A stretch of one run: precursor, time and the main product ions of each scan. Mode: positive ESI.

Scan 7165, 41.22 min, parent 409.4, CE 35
strong (>30%): 331.5 353.9 386.8 400.4
medium (5-30%): 387.9 395.2 395.9
weak (<5%): 345.1

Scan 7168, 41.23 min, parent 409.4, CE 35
strong (>30%): 331.2 331.9 353.8 386.7 387.4 395.3 400.5
medium (5-30%): 129.1 345.3 354.9 391.9 396.3
weak (<5%): 388.3

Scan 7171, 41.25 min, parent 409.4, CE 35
strong (>30%): 331.4 386.8 400.4
medium (5-30%): 332.3 345.4 353.5 354.4 387.9 395.2 396.0

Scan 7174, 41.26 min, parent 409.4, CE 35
strong (>30%): 331.2 353.8 386.7 387.3 400.5
medium (5-30%): 129.0 331.9 345.5 391.9 395.1 395.8
weak (<5%): 344.9 388.5 396.5

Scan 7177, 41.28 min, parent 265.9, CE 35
strong (>30%): 249.0

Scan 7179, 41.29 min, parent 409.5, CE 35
strong (>30%): 331.3 353.6 386.6 387.4 395.4 400.8
medium (5-30%): 129.1 345.1 354.2 391.9 396.3 400.1
weak (<5%): 332.3 345.7

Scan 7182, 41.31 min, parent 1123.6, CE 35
strong (>30%): 1065.6 1066.6
medium (5-30%): 994.6 1067.7 1105.6 1106.7
weak (<5%): 1107.8

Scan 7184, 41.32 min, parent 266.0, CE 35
strong (>30%): 249.0

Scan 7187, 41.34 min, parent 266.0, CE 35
strong (>30%): 249.1

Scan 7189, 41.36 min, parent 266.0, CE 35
strong (>30%): 249.1

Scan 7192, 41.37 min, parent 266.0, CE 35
strong (>30%): 249.0

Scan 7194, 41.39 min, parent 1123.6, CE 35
strong (>30%): 1065.6 1066.6
medium (5-30%): 994.6 1067.6 1095.6 1105.7 1106.6
weak (<5%): 1107.7

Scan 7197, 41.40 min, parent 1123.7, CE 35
strong (>30%): 1065.6 1066.6
medium (5-30%): 994.6 1067.6 1105.6 1106.7 1107.7
weak (<5%): 1037.6

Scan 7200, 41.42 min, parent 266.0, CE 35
strong (>30%): 249.1

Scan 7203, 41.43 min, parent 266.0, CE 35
strong (>30%): 249.0

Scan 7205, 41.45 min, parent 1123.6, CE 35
strong (>30%): 1065.6 1066.6
medium (5-30%): 994.5 1067.6 1105.6 1106.7
weak (<5%): 995.6 1037.6 1107.8

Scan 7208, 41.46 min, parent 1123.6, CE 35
strong (>30%): 1065.6 1066.6
medium (5-30%): 994.5 1067.6 1105.7 1106.7
weak (<5%): 995.6 1107.8

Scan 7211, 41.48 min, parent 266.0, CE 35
strong (>30%): 249.1

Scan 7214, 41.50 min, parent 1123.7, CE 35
strong (>30%): 1065.6 1066.6
medium (5-30%): 994.6 1067.8 1105.6 1106.6
weak (<5%): 995.6 1107.7

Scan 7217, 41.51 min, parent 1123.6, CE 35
strong (>30%): 1065.6 1066.6
medium (5-30%): 994.6 1067.6 1105.6 1106.6
weak (<5%): 995.7 1107.7

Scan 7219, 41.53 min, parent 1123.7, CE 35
strong (>30%): 1065.6 1066.6
medium (5-30%): 994.6 1067.6 1105.6 1106.6 1107.6
weak (<5%): 995.6

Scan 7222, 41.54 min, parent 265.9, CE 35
strong (>30%): 249.1

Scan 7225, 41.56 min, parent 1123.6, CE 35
strong (>30%): 1065.6 1066.6
medium (5-30%): 994.6 1067.6 1105.7 1106.7 1107.6
weak (<5%): 995.6 1095.7

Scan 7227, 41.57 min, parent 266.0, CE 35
strong (>30%): 249.0

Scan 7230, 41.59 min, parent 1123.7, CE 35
strong (>30%): 1065.6 1066.6
medium (5-30%): 994.5 1067.7 1105.6 1106.7 1107.8
weak (<5%): 1095.6

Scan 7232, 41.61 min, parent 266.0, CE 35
strong (>30%): 249.0

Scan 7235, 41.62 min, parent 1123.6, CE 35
strong (>30%): 1065.6 1066.6
medium (5-30%): 994.6 995.6 1067.6 1105.6 1106.6
weak (<5%): 1107.7

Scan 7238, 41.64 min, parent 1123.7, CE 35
strong (>30%): 1065.6 1066.6
medium (5-30%): 994.6 1067.6 1105.7 1106.7 1107.8
weak (<5%): 995.6 1095.7

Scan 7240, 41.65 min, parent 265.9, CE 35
strong (>30%): 249.0

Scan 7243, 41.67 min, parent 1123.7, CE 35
strong (>30%): 1065.6 1066.7
medium (5-30%): 994.6 1067.7 1105.6 1106.7

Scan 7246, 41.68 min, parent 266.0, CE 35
strong (>30%): 249.0

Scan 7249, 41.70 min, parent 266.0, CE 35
strong (>30%): 249.1

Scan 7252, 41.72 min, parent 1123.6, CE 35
strong (>30%): 1065.6 1066.6
medium (5-30%): 994.6 1067.7 1105.7 1106.7 1107.7
weak (<5%): 1095.6

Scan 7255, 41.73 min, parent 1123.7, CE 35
strong (>30%): 1065.6 1066.7
medium (5-30%): 994.6 1067.7 1105.6 1106.7
weak (<5%): 995.6 1107.7

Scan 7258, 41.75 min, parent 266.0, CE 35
strong (>30%): 249.0

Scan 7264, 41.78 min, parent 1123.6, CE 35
strong (>30%): 1065.6 1066.6
medium (5-30%): 994.6 1067.6 1105.6 1106.7 1107.7
weak (<5%): 995.6

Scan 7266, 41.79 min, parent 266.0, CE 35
strong (>30%): 249.0

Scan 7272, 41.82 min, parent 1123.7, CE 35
strong (>30%): 1065.6 1066.6
medium (5-30%): 994.5 995.6 1067.7 1095.7 1105.7 1106.7 1107.6
weak (<5%): 1037.6

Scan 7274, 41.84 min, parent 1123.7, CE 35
strong (>30%): 1065.6 1066.6
medium (5-30%): 994.6 1067.6 1105.6 1106.6 1107.7

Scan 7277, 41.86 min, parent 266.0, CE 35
strong (>30%): 249.1

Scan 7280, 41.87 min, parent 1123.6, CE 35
strong (>30%): 1065.6 1066.6
medium (5-30%): 994.6 1067.7 1105.7 1106.8

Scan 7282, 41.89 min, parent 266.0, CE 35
strong (>30%): 249.0

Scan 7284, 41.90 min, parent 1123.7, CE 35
strong (>30%): 1065.6 1066.6
medium (5-30%): 994.5 1067.6 1105.6 1106.7 1107.7
weak (<5%): 995.6

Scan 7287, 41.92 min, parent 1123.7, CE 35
strong (>30%): 1065.6 1066.7
medium (5-30%): 994.6 1067.8 1105.6 1106.7 1107.7
weak (<5%): 995.6

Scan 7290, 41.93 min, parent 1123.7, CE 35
strong (>30%): 1065.6 1066.6
medium (5-30%): 994.6 1067.7 1105.6 1106.7
weak (<5%): 1107.6

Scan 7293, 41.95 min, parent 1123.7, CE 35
strong (>30%): 1065.6 1066.6
medium (5-30%): 994.6 1067.7 1105.7 1106.6 1107.8

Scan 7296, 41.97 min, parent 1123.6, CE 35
strong (>30%): 1065.6 1066.6
medium (5-30%): 994.6 995.6 1067.7 1105.7 1106.7 1107.7
weak (<5%): 1037.6

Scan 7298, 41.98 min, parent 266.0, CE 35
strong (>30%): 249.0

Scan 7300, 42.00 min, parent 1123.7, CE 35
strong (>30%): 1065.6 1066.6
medium (5-30%): 994.6 1067.7 1105.6 1106.6
weak (<5%): 1107.6

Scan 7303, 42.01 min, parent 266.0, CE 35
strong (>30%): 249.1

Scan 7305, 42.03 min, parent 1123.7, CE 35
strong (>30%): 1065.6 1066.6
medium (5-30%): 994.6 1067.7 1105.6 1106.6 1107.6
weak (<5%): 995.6

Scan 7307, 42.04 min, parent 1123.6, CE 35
strong (>30%): 1065.6 1066.6
medium (5-30%): 994.5 1067.6 1105.7 1106.7
weak (<5%): 995.6 1107.7

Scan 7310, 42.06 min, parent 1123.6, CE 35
strong (>30%): 1065.6 1066.6
medium (5-30%): 994.6 1067.6 1105.6 1106.6 1107.7
weak (<5%): 995.6

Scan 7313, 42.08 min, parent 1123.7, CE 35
strong (>30%): 1065.6 1066.6
medium (5-30%): 994.5 1067.6 1105.6 1106.6 1107.7

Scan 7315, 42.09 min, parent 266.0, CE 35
strong (>30%): 249.1

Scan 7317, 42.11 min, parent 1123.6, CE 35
strong (>30%): 1065.6 1066.6
medium (5-30%): 994.5 1067.7 1105.7 1106.6
weak (<5%): 1095.5 1107.8

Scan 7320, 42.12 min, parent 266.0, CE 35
strong (>30%): 249.0

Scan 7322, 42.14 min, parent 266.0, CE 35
strong (>30%): 249.0

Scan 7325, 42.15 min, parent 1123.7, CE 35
strong (>30%): 1065.6 1066.7
medium (5-30%): 994.6 1067.6 1105.6 1106.7
weak (<5%): 1107.7

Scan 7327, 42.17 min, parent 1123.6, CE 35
strong (>30%): 1065.6 1066.6
medium (5-30%): 994.5 1067.7 1105.6 1106.6
weak (<5%): 1107.8

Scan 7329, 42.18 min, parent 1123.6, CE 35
strong (>30%): 1065.6 1066.6
medium (5-30%): 994.6 1067.6 1105.7 1106.6
weak (<5%): 1107.7

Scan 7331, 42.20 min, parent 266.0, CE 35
strong (>30%): 249.0

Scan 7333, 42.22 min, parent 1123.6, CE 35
strong (>30%): 1065.7 1066.6
medium (5-30%): 994.5 1067.7 1105.6 1106.7 1107.7
weak (<5%): 976.2 995.6

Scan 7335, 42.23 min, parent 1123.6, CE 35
strong (>30%): 1065.6 1066.6
medium (5-30%): 975.1 976.1 1067.6 1105.7 1106.7
weak (<5%): 457.3 994.6 995.6 1037.6 1107.7

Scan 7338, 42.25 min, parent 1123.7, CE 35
strong (>30%): 1065.6 1066.6
medium (5-30%): 976.0 994.6 1067.6 1105.7 1106.7 1107.8
weak (<5%): 975.1

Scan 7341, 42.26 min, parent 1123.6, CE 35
strong (>30%): 1065.6 1066.6
medium (5-30%): 975.0 976.2 994.6 1067.7 1105.7 1106.6
weak (<5%): 457.2 615.2 995.6 1037.7 1107.7

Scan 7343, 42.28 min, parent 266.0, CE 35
strong (>30%): 249.1

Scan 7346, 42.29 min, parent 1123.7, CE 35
strong (>30%): 1065.6 1066.6
medium (5-30%): 975.1 976.1 994.6 1067.7 1105.7 1106.7
weak (<5%): 995.6 1107.8

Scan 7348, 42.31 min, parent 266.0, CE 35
strong (>30%): 249.1

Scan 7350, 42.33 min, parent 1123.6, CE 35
strong (>30%): 1065.6 1066.6
medium (5-30%): 994.6 1067.7 1105.6 1106.6 1107.7
weak (<5%): 975.1 995.6

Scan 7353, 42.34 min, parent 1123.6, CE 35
strong (>30%): 1065.6 1066.6
medium (5-30%): 975.1 994.5 1067.7 1105.6 1106.7
weak (<5%): 976.1 1037.7 1107.7

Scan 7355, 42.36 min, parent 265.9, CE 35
strong (>30%): 249.0

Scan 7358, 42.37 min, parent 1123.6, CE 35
strong (>30%): 1065.6 1066.6
medium (5-30%): 994.5 1067.7 1105.6 1106.6 1107.7
weak (<5%): 975.1 1095.6

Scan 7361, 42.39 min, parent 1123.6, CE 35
strong (>30%): 1065.6 1066.6
medium (5-30%): 994.6 1067.7 1105.6 1106.7

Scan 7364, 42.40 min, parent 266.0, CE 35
strong (>30%): 249.1

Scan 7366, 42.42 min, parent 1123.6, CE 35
strong (>30%): 1065.6 1066.6
medium (5-30%): 994.6 1067.7 1105.6 1106.7 1107.6
weak (<5%): 995.6 1095.6

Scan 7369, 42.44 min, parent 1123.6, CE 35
strong (>30%): 1065.7 1066.6
medium (5-30%): 994.6 1067.6 1105.6 1106.6 1107.7

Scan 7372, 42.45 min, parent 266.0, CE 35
strong (>30%): 249.1

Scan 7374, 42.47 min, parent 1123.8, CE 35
strong (>30%): 1065.6 1066.6
medium (5-30%): 994.6 1067.7 1105.7 1106.6 1107.6
weak (<5%): 995.6 1037.6

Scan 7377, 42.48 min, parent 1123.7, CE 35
strong (>30%): 1065.6 1066.6
medium (5-30%): 994.6 995.6 1067.6 1105.6 1106.6 1107.7

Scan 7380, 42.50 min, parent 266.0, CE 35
strong (>30%): 249.0

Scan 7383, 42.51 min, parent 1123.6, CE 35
strong (>30%): 1065.6 1066.6
medium (5-30%): 994.7 995.7 1067.6 1105.6 1106.7

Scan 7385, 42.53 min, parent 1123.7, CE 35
strong (>30%): 1065.7 1066.6
medium (5-30%): 994.7 1067.6 1105.7 1106.6 1107.7

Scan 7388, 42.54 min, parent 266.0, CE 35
strong (>30%): 249.1

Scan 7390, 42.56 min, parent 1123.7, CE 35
strong (>30%): 1065.6 1066.7
medium (5-30%): 994.5 1067.6 1105.7 1106.7 1107.7
weak (<5%): 995.6

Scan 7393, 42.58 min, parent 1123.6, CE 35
strong (>30%): 1065.6 1066.6
medium (5-30%): 994.6 1067.8 1105.6 1106.7
weak (<5%): 1107.8

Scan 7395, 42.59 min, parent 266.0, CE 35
strong (>30%): 249.1

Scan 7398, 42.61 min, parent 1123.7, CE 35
strong (>30%): 1065.7 1066.7
medium (5-30%): 994.6 1067.7 1105.6 1106.7
weak (<5%): 995.6 1107.7

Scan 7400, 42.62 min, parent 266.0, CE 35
strong (>30%): 249.0

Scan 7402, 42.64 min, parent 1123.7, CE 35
strong (>30%): 1065.6 1066.6
medium (5-30%): 994.6 1067.6 1105.7 1106.6
weak (<5%): 995.6 1037.6 1095.6

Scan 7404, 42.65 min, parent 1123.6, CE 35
strong (>30%): 1065.7 1066.6
medium (5-30%): 994.6 1067.6 1105.7 1106.7
weak (<5%): 995.6 1107.7

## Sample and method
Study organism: Lotus japonicus
MS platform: LTQ-FT (Thermo Fisher Scientific)
Sample: organism: Lotus japonicus; tissue: stem; ecotype: B-129
Data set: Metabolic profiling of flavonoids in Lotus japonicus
